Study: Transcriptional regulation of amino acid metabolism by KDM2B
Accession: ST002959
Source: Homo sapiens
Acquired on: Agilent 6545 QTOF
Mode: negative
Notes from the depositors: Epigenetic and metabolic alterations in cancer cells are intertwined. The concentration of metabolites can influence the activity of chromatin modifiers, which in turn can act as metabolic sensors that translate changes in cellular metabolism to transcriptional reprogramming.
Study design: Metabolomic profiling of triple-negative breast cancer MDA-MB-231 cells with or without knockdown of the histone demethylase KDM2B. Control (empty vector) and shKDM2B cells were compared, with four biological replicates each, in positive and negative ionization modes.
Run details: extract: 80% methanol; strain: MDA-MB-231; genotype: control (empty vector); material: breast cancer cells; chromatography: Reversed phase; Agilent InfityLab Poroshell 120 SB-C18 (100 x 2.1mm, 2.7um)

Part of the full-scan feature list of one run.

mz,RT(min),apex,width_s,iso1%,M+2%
274.1046,1.65,9.3e4,7,-,-
337.0820,1.65,7.5e4,5,-,-
260.0705,1.66,3.4e5,6,-,-
254.0777,1.66,2.2e5,6,-,-
88.0390,1.66,1.0e5,4,-,-
228.0983,1.66,1.0e5,5,-,-
661.1458,1.66,1.0e5,5,-,-
156.0289,1.66,7.3e4,7,-,-
210.0875,1.66,7.3e4,4,-,-
305.0875,1.67,2.4e5,6,-,-
278.1248,1.67,2.2e5,9,-,-
944.7145,1.67,2.0e5,3,36,-
708.1063,1.67,1.5e5,6,-,-
662.6037,1.67,1.4e5,4,-,-
610.0348,1.67,1.2e5,3,-,-
999.1986,1.67,1.2e5,4,-,-
595.1506,1.67,1.1e5,7,-,-
555.1082,1.67,1.1e5,4,-,-
1018.2199,1.67,9.3e4,5,-,-
485.0231,1.67,8.3e4,7,-,-
1001.1732,1.67,8.0e4,3,-,-
276.0650,1.67,7.9e4,5,-,-
419.4458,1.68,1.8e5,5,-,-
744.1284,1.68,1.3e5,4,-,-
1109.2471,1.68,1.3e5,4,91,-
503.1073,1.69,1.8e5,6,-,-
752.1335,1.69,1.6e5,4,-,-
692.1116,1.69,1.6e5,6,-,-
203.0362,1.69,1.0e5,4,-,-
94.9935,1.69,6.8e4,3,-,-
314.1007,1.69,6.8e4,6,-,-
730.0900,1.70,2.7e5,5,26,-
760.0801,1.70,1.9e5,5,-,-
249.0550,1.70,1.8e5,5,-,-
320.9600,1.70,1.2e5,5,-,-
318.9574,1.70,9.4e4,6,-,-
774.1145,1.70,7.6e4,3,-,-
124.9997,1.72,2.6e5,6,-,-
363.0980,1.72,2.2e5,3,-,-
835.0563,1.72,1.4e5,4,-,-
286.0542,1.72,1.1e5,3,-,-
576.0304,1.72,9.9e4,6,-,-
164.0375,1.72,9.6e4,6,-,-
204.0325,1.72,7.3e4,10,-,-
221.0469,1.72,5.4e4,3,-,-
734.1198,1.72,4.0e4,3,-,-
720.0612,1.73,2.3e5,5,27,39
172.0288,1.73,1.9e5,6,-,-
388.0134,1.73,1.8e5,4,-,-
410.1239,1.73,1.7e5,4,-,-
418.0906,1.73,1.7e5,6,-,-
440.0719,1.73,1.3e5,3,-,-
679.1056,1.73,1.0e5,4,-,-
126.9967,1.73,8.2e4,6,-,-
648.9323,1.73,7.8e4,5,-,-
755.0986,1.73,6.5e4,3,-,-
269.0252,1.74,1.8e5,4,-,-
244.0504,1.74,1.8e5,4,-,-
189.0204,1.74,1.8e5,17,-,-
231.0309,1.74,1.3e5,3,-,-
190.0394,1.74,9.5e4,8,-,-
114.0230,1.74,9.5e4,5,-,-
476.0954,1.74,8.9e4,3,-,-
443.9757,1.74,7.1e4,3,-,-
448.0178,1.74,7.0e4,5,-,-
253.0593,1.74,5.8e4,3,-,-
469.0030,1.74,4.0e4,4,-,-
289.0371,1.75,3.4e5,4,-,-
208.9826,1.75,3.2e5,5,-,-
542.0672,1.75,2.4e5,4,25,-
256.0938,1.75,1.7e5,5,-,-
474.1041,1.75,1.2e5,3,-,-
854.1289,1.75,1.0e5,4,-,-
361.0388,1.75,1.0e5,3,-,-
564.0488,1.75,8.4e4,3,-,-
413.0800,1.75,7.2e4,4,-,-
420.9532,1.75,7.1e4,8,-,-
178.9193,1.75,7.1e4,3,-,-
315.0592,1.75,5.2e4,3,-,-
445.9734,1.75,4.9e4,4,-,-
884.0688,1.75,4.9e4,6,-,-
80.9734,1.75,4.0e4,31,-,-
197.0659,1.75,4.0e4,8,-,-
230.0349,1.75,3.8e4,4,-,-
204.9877,1.76,1.5e5,5,-,-
359.0488,1.76,1.3e5,4,-,-
325.0151,1.76,1.0e5,4,-,-
422.9553,1.76,9.2e4,7,-,-
214.9695,1.76,6.5e4,6,-,-
262.0388,1.76,6.1e4,4,-,-
876.1114,1.76,5.1e4,3,-,-
618.0632,1.76,4.5e4,3,-,-
277.0377,1.76,4.1e4,3,-,-
408.0110,1.77,2.4e5,4,-,-
427.0101,1.77,2.1e5,4,17,-
249.0912,1.77,2.0e5,4,-,-
203.0486,1.77,1.3e5,4,-,-
224.9989,1.77,1.3e5,8,-,-
332.9607,1.77,1.2e5,6,-,-
275.0219,1.77,9.7e4,5,-,-
